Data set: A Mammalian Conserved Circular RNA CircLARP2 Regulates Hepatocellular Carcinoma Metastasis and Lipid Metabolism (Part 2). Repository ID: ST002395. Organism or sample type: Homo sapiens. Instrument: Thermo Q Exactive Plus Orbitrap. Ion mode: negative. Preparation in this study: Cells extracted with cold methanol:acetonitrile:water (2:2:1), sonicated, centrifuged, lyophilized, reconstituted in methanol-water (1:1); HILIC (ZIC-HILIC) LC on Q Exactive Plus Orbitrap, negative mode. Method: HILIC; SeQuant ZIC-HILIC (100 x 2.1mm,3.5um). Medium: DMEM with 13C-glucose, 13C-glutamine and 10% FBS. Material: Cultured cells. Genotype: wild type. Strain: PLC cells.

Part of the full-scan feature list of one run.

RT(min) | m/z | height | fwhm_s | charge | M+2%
5.56 | 495.348 | 3.6e6 | 2 | 1 | 8
5.57 | 271.228 | 1.3e6 | 2 | 1 | 8
5.60 | 569.356 | 2.6e7 | 3 | 1 | 23
5.60 | 566.346 | 1.8e7 | 3 | 1 | 25
5.60 | 637.344 | 3.3e6 | 3 | 1 | 22
5.60 | 581.396 | 3.1e6 | 3 | 1 | -
5.60 | 583.403 | 2.7e6 | 3 | 1 | -
5.60 | 579.390 | 2.4e6 | 3 | - | -
5.60 | 634.334 | 2.3e6 | 3 | 1 | 25
5.60 | 580.393 | 1.9e6 | 3 | - | -
5.60 | 578.386 | 1.8e6 | 3 | - | -
5.60 | 585.410 | 1.5e6 | 3 | 1 | 29
5.60 | 509.335 | 1.4e6 | 3 | 1 | 24
5.60 | 577.383 | 1.4e6 | 3 | - | -
5.60 | 705.331 | 1.3e6 | 3 | 1 | 27
5.67 | 492.341 | 1.6e6 | 3 | - | -
5.67 | 495.351 | 1.6e6 | 3 | 1 | -
5.67 | 478.294 | 2.6e7 | 3 | 1 | 16
5.67 | 481.304 | 1.8e7 | 3 | 1 | 20
5.67 | 546.281 | 4.3e6 | 3 | 1 | 16
5.67 | 493.344 | 1.8e6 | 3 | - | -
5.67 | 490.334 | 1.5e6 | 3 | - | -
5.67 | 578.219 | 1.2e6 | 3 | 1 | -
5.67 | 549.291 | 2.6e6 | 3 | 1 | 21
5.67 | 614.269 | 1.5e6 | 3 | 1 | -
5.67 | 491.337 | 1.4e6 | 3 | - | -
5.70 | 200.859 | 1.3e6 | 14 | - | -
5.72 | 192.929 | 1.9e6 | 16 | - | -
5.72 | 316.948 | 3.8e6 | 11 | - | -
5.73 | 396.891 | 2.0e6 | 10 | 1 | 42
5.73 | 452.923 | 1.6e6 | 10 | 1 | -
5.73 | 102.932 | 1.4e6 | 23 | - | -
5.73 | 248.960 | 5.3e6 | 15 | 1 | -
5.73 | 384.935 | 2.0e6 | 10 | 1 | -
5.73 | 520.910 | 1.2e6 | 9 | 1 | 5
5.74 | 328.904 | 1.8e6 | 14 | - | -
5.76 | 524.336 | 1.3e7 | 2 | 1 | 6
5.76 | 527.345 | 1.9e6 | 2 | 1 | 9
5.76 | 592.323 | 1.8e6 | 2 | 1 | 6
5.78 | 325.184 | 4.8e6 | 19 | - | -
